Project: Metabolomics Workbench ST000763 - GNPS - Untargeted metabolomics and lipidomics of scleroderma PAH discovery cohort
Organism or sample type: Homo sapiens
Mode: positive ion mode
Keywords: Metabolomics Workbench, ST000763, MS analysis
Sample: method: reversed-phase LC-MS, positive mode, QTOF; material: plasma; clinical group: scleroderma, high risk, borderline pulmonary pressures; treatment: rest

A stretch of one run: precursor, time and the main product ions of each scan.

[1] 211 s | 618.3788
88.1132: 207
228.2666: 9
531.2578: 14
559.1774: 35
618.3770: 999

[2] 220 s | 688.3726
133.0878: 91
149.0237: 90
285.1685: 78
381.1916: 50
391.2785: 216
411.1975: 46
413.2108: 67
413.2759: 66
415.2578: 59
431.2265: 124
503.3057: 372
511.2511: 106
549.2507: 38
549.2838: 87
551.2821: 334
603.4824: 48
607.4641: 84
625.4182: 249
628.3370: 49
671.3365: 710
671.4894: 82
688.3663: 999

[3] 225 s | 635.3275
163.1106: 32
219.1741: 79
241.1937: 24
250.1787: 24
279.1163: 51
297.1236: 23
392.8451: 24
413.2719: 60
467.1416: 109
500.1295: 59
523.2026: 116
573.1754: 58
575.3161: 24
575.3735: 36
579.2429: 82
579.2694: 95
599.4285: 30
617.1428: 30
617.4391: 68
618.1756: 35
618.4313: 30
635.3266: 999

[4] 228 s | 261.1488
98.9762: 999
99.9768: 145
99.9867: 232
139.9953: 103
140.0053: 274
141.0054: 138
141.0368: 103
159.0006: 183
159.0352: 177
159.9990: 288
160.0363: 385
161.0782: 110
177.0761: 77
178.0682: 116
201.0182: 205
201.0598: 205
202.0918: 124
220.0926: 258

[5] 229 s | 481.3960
88.1131: 634
89.1170: 333
90.1210: 31
271.2494: 30
327.2894: 622
330.2738: 33
413.2756: 186
419.8160: 28
422.3502: 28
446.3848: 38
464.3776: 29
481.3957: 999

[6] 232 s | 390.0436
83.0517: 166
83.0858: 139
88.1133: 219
128.9544: 173
129.0584: 357
131.0569: 104
147.0683: 221
237.1554: 156
281.2495: 102
289.1352: 155
348.9752: 170
349.0719: 853
349.2983: 227
355.0783: 172
355.2688: 573
371.9482: 117
372.3315: 176
373.1060: 489
373.2123: 235
373.2696: 235
373.3092: 783
373.3277: 999

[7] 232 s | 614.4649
133.0631: 24
177.0900: 250
223.1040: 14
263.2369: 15
281.2506: 20
299.2564: 15
317.2648: 19
413.2724: 10
415.2287: 21
415.2440: 23
429.2349: 21
459.0202: 15
555.1777: 25
579.3898: 14
579.4617: 12
579.4919: 18
597.3566: 17
597.4170: 21
597.5112: 60
614.4610: 999

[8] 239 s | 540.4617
88.1134: 59
102.1278: 639
327.2076: 56
487.4531: 34
505.4276: 35
522.4412: 53
523.3658: 36
523.4314: 152
540.4542: 999

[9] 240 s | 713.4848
59.0625: 12
163.1140: 51
219.1729: 202
323.1481: 20
413.2790: 14
416.1532: 22
472.2056: 115
528.2642: 223
528.3129: 9
530.4531: 25
584.3174: 14
584.3395: 39
653.4099: 14
654.4479: 58
695.5023: 14
713.4794: 999

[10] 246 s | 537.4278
59.0632: 169
88.1204: 14
147.0475: 8
151.0773: 18
393.3010: 17
400.0369: 17
416.0439: 9
477.3241: 51
537.4273: 999

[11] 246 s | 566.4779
88.1127: 213
369.3510: 999

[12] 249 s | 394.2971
71.0875: 8
88.1107: 9
102.1271: 8
133.0836: 13
149.0234: 115
150.0262: 132
151.0280: 121
152.0321: 55
167.0376: 9
168.0367: 17
169.0367: 33
177.1194: 8
195.1220: 32
238.1543: 7
264.1591: 11
281.1536: 8
281.1672: 21
282.1651: 11
311.1694: 9
352.2044: 16
377.3284: 47
394.2997: 999

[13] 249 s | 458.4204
88.1134: 999
398.2961: 198
458.4200: 858

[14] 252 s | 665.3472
119.0862: 115
131.0837: 17
133.0644: 122
235.1469: 62
237.1624: 214
259.0918: 16
279.1238: 60
307.1270: 29
411.1788: 132
427.1667: 16
429.1853: 93
441.1819: 31
531.2721: 36
545.2418: 26
545.2596: 13
564.3713: 12
578.4077: 24
580.4618: 21
602.4386: 12
603.4250: 49
605.4395: 26
665.3467: 999

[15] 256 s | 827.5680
100.1143: 52
149.0212: 15
184.0726: 62
391.2838: 18
391.3067: 24
392.3004: 20
413.2684: 45
436.3439: 75
437.1927: 68
437.3491: 90
437.4552: 20
478.3928: 29
664.3511: 27
664.3787: 24
669.4930: 20
669.5236: 16
765.5759: 21
767.4172: 20
767.4645: 207
783.4061: 25
809.5800: 23
827.5762: 999

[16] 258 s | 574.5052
401.4177: 118
419.4225: 312
437.4357: 833
465.4276: 357
521.4568: 92
539.4617: 349
557.4735: 999

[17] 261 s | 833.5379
163.1118: 20
219.1742: 124
362.1710: 24
380.1814: 8
413.2667: 17
468.2129: 18
486.2224: 18
524.2757: 38
542.2867: 31
598.3463: 7
630.3148: 14
648.3242: 15
686.3797: 59
704.3911: 122
742.4441: 24
748.4415: 7
760.4512: 75
770.5150: 7
773.4052: 5
798.4990: 15
816.5198: 27
833.5419: 999

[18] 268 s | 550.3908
165.0902: 999
429.3730: 439
490.2553: 72
515.4432: 59
533.4573: 54

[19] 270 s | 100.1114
53.0429: 48
55.0568: 999
58.0740: 49
83.0878: 721
100.1144: 865

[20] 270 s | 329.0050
80.9764: 51
88.1108: 40
98.9848: 846
102.1282: 79
174.9921: 330
176.9854: 130
251.0001: 272
252.9958: 279
270.1534: 65
312.1700: 56
329.0053: 999

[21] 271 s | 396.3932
59.0633: 986
88.1147: 186
102.1289: 192
121.0985: 54
166.0958: 95
226.1588: 49
253.1049: 65
253.1520: 52
267.2307: 107
292.2649: 98
295.1872: 93
309.1673: 86
313.1823: 72
333.9429: 45
338.3615: 135
343.3371: 45
350.3434: 61
351.3463: 143
361.3348: 47
379.2999: 106
379.3665: 103
396.3969: 999

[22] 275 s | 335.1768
57.0740: 25
88.1130: 31
145.0987: 23
149.0206: 149
205.0374: 20
213.1599: 34
213.1716: 30
215.1440: 55
223.0544: 110
223.0946: 20
239.0864: 24
243.1727: 87
243.1841: 66
252.1674: 22
269.1876: 42
271.2064: 366
277.1314: 51
279.1053: 39
279.1186: 98
281.1310: 46
283.1523: 26
335.1752: 999

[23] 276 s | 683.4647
500.4445: 76
510.1863: 84
511.1897: 118
566.2506: 53
567.2513: 120
622.3146: 150
623.3168: 999
624.4353: 140

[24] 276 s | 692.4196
69.0478: 9
71.0624: 5
88.1135: 87
184.0690: 9
413.2755: 7
486.2844: 35
594.5102: 39
605.3267: 47
622.3180: 32
629.4066: 13
630.2787: 24
632.1663: 67
632.3870: 16
692.4190: 999

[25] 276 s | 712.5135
88.1136: 340
89.1167: 133
90.1201: 35
184.0728: 40
335.1727: 37
565.2297: 21
565.2626: 36
621.3099: 441
623.3159: 23
625.4142: 23
627.4454: 28
643.2985: 168
644.2841: 70
644.3115: 54
668.2931: 37
694.3597: 489
695.4080: 95
712.5038: 999

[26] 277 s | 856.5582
184.0715: 132
185.0753: 21
236.1323: 96
236.1591: 55
236.1786: 21
621.3230: 44
622.3049: 64
638.3357: 55
643.2913: 85
643.3235: 23
644.2972: 23
644.3167: 23
785.4564: 20
796.4107: 21
796.4413: 21
796.4667: 24
796.5233: 21
796.5699: 21
798.5744: 21
838.5705: 47
838.6257: 42
856.5634: 999

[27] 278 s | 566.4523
223.0515: 158
224.0545: 85
272.2068: 45
279.1122: 79
280.1184: 72
335.1760: 47
336.1828: 61
398.0596: 45
453.1226: 70
454.1277: 183
509.1844: 146
510.1883: 999
566.4496: 902

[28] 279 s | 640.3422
336.1806: 51
337.1841: 43
454.1265: 58
455.1288: 71
510.1883: 169
511.1908: 263
566.2509: 91
567.2534: 299
622.3130: 66
623.3141: 999
640.3400: 152

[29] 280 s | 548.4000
155.0122: 10
331.2454: 9
376.3903: 135
394.4033: 97
474.3770: 26
530.3762: 15
530.3924: 102
531.3040: 7
548.4073: 999

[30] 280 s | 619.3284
431.1432: 999

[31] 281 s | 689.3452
69.0471: 120
184.0744: 38
504.2961: 5
621.3165: 61
628.3184: 38
629.3195: 116
629.3470: 51
647.3313: 12
689.3457: 999

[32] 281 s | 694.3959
74.0982: 104
184.0727: 26
509.1827: 12
565.2496: 8
579.5344: 131
621.3093: 87
692.1879: 9
694.3996: 999

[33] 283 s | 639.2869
223.0509: 43
272.2089: 47
279.1142: 52
280.1174: 44
335.1769: 63
336.1805: 79
453.1218: 60
454.1253: 82
509.1832: 138
510.1864: 205
565.2468: 80
566.2485: 282
621.3086: 58
622.3106: 999

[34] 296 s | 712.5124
88.1127: 106
89.1238: 5
184.0732: 12
285.2439: 7
529.4030: 10
627.4044: 11
627.4484: 18
694.3764: 11
712.5124: 999

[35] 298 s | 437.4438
88.1129: 999
149.0232: 473
150.0263: 234
167.0355: 51
168.0328: 66
184.0771: 73
276.1754: 43
279.2741: 47
280.1658: 49
350.2169: 135
350.3414: 138
377.3271: 65
392.2852: 637
420.3155: 313
437.4460: 818

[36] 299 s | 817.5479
163.1116: 40
179.1059: 105
219.1741: 242
308.1241: 22
364.1855: 31
470.2285: 87
526.2916: 63
576.2695: 45
582.3553: 62
632.3306: 124
688.3945: 297
713.4921: 14
744.4560: 125
800.5174: 177
817.5479: 999

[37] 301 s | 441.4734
59.0613: 118
88.1141: 880
353.3506: 96
354.1856: 288
354.3701: 96
383.3149: 999
423.3739: 315
424.4302: 420
441.4797: 655

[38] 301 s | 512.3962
125.0617: 59
133.0847: 42
153.0879: 18
161.1009: 19
165.0897: 24
327.2032: 236
333.3098: 27
375.3300: 80
379.3523: 43
389.3408: 22
391.3192: 29
391.3578: 33
399.3351: 22
407.3484: 127
407.3665: 37
409.3248: 59
417.3332: 90
435.3418: 203
449.3692: 45
495.3752: 139
495.4082: 65
512.4034: 999

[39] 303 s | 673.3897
184.0704: 574
386.3032: 98
497.2876: 999
521.3731: 455
522.3694: 853
522.3969: 341
560.0797: 118
638.4439: 377
638.5206: 252
656.4510: 829
673.3941: 388

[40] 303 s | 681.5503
468.4781: 25
492.4751: 18
498.4837: 124
509.1837: 25
565.2392: 25
621.3076: 80
622.4744: 321
639.3192: 14
679.3824: 15
681.5496: 999

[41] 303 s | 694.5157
236.2408: 9
280.2650: 16
448.7808: 16
474.4641: 74
492.4789: 82
579.5333: 206
654.4240: 37
664.9752: 65
665.4838: 11
694.5151: 999

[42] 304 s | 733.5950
184.0733: 245
675.5430: 999
733.5953: 194

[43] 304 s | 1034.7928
638.4477: 154
697.5241: 999
698.5259: 61
1034.7898: 679

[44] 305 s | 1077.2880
638.4521: 155
697.5228: 999
698.5290: 142
782.4871: 43
1036.3748: 41
1046.2948: 46
1077.2836: 929

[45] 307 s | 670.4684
119.0859: 152
239.2394: 46
385.2958: 167
501.3565: 129
519.3621: 251
533.5057: 65
653.4689: 999

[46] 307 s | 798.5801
149.0226: 170
167.0327: 57
184.0722: 308
279.1599: 76
391.2828: 999
780.5521: 675

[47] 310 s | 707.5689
184.0731: 14
494.4910: 17
500.4835: 10
518.4933: 10
524.5006: 115
648.4908: 237
707.5663: 999

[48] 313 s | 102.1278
58.0684: 25
60.0478: 472
60.0849: 326
102.1295: 999

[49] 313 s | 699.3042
184.0739: 370
516.4446: 286
522.1526: 64
595.1745: 579
639.1627: 999
640.4680: 371
697.5379: 221

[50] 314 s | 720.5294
100.1134: 8
184.0732: 58
185.0773: 12
262.2556: 7
280.2549: 7
313.1436: 9
330.1659: 5
461.7885: 9
500.4820: 56
501.4771: 5
518.4931: 62
519.4971: 11
621.2983: 6
621.3455: 20
628.9879: 5
650.4175: 8
654.4158: 16
680.4313: 19
681.4041: 6
690.9931: 53
691.4935: 20
720.5337: 999

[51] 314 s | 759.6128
184.0738: 229
701.5568: 999
759.6091: 180

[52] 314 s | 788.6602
184.0739: 245
701.5559: 999

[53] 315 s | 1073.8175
664.4659: 117
723.5400: 999
724.5437: 87
1073.8129: 734

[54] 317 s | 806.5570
184.0725: 141
414.2677: 11
550.3467: 9
606.4148: 13
661.4642: 231
665.4634: 17
705.5334: 21
706.4609: 13
723.5446: 10
724.5404: 70
748.5488: 23
760.5439: 17
806.5511: 999

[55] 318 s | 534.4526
88.0773: 10
88.1135: 86
106.0864: 211
165.0926: 107
179.1069: 10
383.3547: 13
429.3757: 28
439.1310: 13
534.4509: 999

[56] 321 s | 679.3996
59.0624: 330
184.0732: 999
185.0757: 281
186.0782: 133
619.1990: 68
621.3364: 176
621.3623: 91
677.3915: 43

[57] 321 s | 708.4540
88.1135: 999
184.0720: 128
621.3431: 319
649.4936: 172
678.9849: 74
679.0076: 58
690.5320: 75
706.2621: 64

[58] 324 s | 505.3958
59.0632: 674
115.0872: 63
165.0845: 58
470.3744: 98
470.3899: 37
505.3970: 999

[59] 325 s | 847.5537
219.1744: 73
394.1866: 46
552.3412: 202
574.2452: 75
630.3160: 58
662.3168: 32
662.3440: 27
664.5343: 30
686.3702: 32
711.5381: 31
718.3949: 42
730.5472: 45
770.4671: 43
770.5089: 306
770.5624: 41
774.4745: 80
787.4988: 92
787.5281: 218
826.5673: 24
830.5271: 414
844.8502: 31
847.5562: 999

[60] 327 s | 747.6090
184.0730: 292
689.5558: 999
747.6013: 526

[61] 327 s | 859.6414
413.2659: 999
469.3655: 140
777.5267: 62
859.6321: 479

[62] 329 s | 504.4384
114.0978: 52
149.0200: 100
235.1753: 11
385.2549: 14
469.3580: 223
504.4330: 999

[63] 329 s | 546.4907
83.0840: 37
100.1126: 846
529.4004: 246
546.4860: 999
